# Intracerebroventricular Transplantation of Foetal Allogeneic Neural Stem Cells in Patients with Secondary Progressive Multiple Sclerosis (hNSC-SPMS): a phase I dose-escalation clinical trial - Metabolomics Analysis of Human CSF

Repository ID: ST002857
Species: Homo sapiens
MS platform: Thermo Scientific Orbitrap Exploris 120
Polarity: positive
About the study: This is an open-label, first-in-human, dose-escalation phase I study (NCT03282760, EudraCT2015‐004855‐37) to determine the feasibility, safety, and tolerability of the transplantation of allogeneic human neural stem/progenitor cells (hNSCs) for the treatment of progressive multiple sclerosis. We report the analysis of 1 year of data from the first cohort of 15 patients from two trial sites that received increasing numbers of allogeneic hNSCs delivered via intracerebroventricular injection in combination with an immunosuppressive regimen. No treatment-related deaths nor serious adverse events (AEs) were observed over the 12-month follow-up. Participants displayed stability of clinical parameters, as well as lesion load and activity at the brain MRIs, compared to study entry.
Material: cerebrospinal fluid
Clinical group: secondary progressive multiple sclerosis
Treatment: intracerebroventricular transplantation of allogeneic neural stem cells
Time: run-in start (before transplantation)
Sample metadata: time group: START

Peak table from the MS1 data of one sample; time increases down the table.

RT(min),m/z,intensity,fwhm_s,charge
0.67,740.5479,4.9e5,1,-
0.67,620.5927,4.9e5,1,-
0.67,730.5190,4.7e5,1,-
0.67,736.5101,4.3e5,1,-
0.67,280.8264,4.3e5,1,-
0.67,574.6139,4.2e5,1,-
0.67,622.6334,4.1e5,1,-
0.67,446.7167,3.8e5,1,-
0.67,630.6216,3.6e5,1,-
0.67,746.5391,3.5e5,1,-
0.67,810.5324,3.3e5,1,-
0.67,466.7284,3.3e5,1,-
0.67,572.6628,3.1e5,1,-
0.67,524.6870,3.1e5,1,-
0.67,454.7024,2.9e5,1,-
0.67,688.5799,2.8e5,1,-
0.67,526.6841,2.5e5,1,-
0.67,584.6426,2.4e5,1,-
0.67,270.8437,2.4e5,1,-
0.67,868.4905,1.9e5,1,-
0.67,640.6043,1.5e5,1,-
0.67,448.6676,7.4e5,2,-
0.67,494.6465,7.4e5,2,-
0.67,554.6457,7.3e5,1,-
0.67,446.6706,7.2e5,2,-
0.67,330.7533,7.0e5,2,-
0.67,664.5285,6.9e5,1,-
0.67,610.5637,6.7e5,2,-
0.67,734.5131,6.7e5,1,-
0.67,732.5160,6.6e5,1,-
0.67,270.7976,6.6e5,2,-
0.67,456.6994,6.5e5,1,-
0.67,224.8648,6.2e5,2,-
0.67,666.5256,6.1e5,1,-
0.67,790.4744,6.0e5,1,-
0.67,396.7437,5.9e5,1,-
0.67,458.6966,5.8e5,1,-
0.67,562.6340,5.8e5,1,-
0.67,514.6582,5.1e5,1,-
0.67,338.7850,4.9e5,1,-
0.67,316.9863,4.8e5,2,-
0.67,386.7149,4.8e5,2,-
0.67,212.8389,4.6e5,2,-
0.67,378.7291,4.6e5,2,-
0.67,142.9005,4.3e5,2,-
0.67,794.4683,4.3e5,1,-
0.67,328.7562,4.2e5,2,-
0.67,602.5756,3.9e5,2,-
0.67,504.6752,3.9e5,1,-
0.67,662.5317,3.8e5,2,-
0.67,564.5849,3.7e5,2,-
0.67,788.4774,3.6e5,1,-
0.67,668.5226,3.6e5,1,-
0.67,722.4871,3.5e5,2,-
0.67,508.6235,3.4e5,2,-
0.67,622.5439,3.2e5,2,-
0.67,726.4810,3.1e5,2,-
0.67,566.5822,3.1e5,2,-
0.67,468.7256,2.7e5,1,-
0.67,624.5408,2.3e5,1,-
0.67,320.7705,1.8e5,2,-
0.67,496.6437,1.8e5,2,-
0.67,718.6603,1.7e5,2,-
0.67,908.3883,1.5e5,1,-
0.67,728.4786,1.5e5,1,-
0.67,434.9004,1.5e5,2,-
0.68,502.8746,7.6e5,1,-
0.68,424.8719,7.2e5,2,-
0.68,482.8306,7.1e5,2,-
0.68,328.9986,6.6e5,1,-
0.68,308.9546,6.5e5,2,-
0.68,552.6052,6.0e5,2,-
0.68,422.8748,5.9e5,2,-
0.68,506.8684,5.4e5,1,-
0.68,540.7892,5.1e5,2,-
0.68,504.6293,4.9e5,2,-
0.68,185.0420,4.8e5,4,-
0.68,250.9959,4.7e5,2,-
0.68,542.7863,4.6e5,1,-
0.68,484.8276,4.6e5,2,-
0.68,480.8334,4.5e5,2,-
0.68,450.6648,4.2e5,2,-
0.68,724.4840,4.1e5,2,-
0.68,426.8687,4.1e5,1,-
0.68,214.8360,3.8e5,2,-
0.68,598.7476,3.7e5,2,-
0.68,600.7451,3.4e5,2,-
0.68,562.5879,3.4e5,2,-
0.68,104.9925,3.2e5,1,-
0.68,620.7886,3.1e5,1,-
0.68,259.0276,3.1e5,1,-
0.68,538.7918,3.0e5,1,-
0.68,374.9450,2.9e5,2,-
0.68,368.9102,2.9e5,2,-
0.68,170.9698,2.8e5,2,-
0.68,660.7010,2.3e5,1,-
0.68,716.6643,2.2e5,2,-
0.68,602.7420,2.1e5,1,-
0.68,502.6322,2.0e5,2,-
0.68,490.8623,1.6e5,2,-
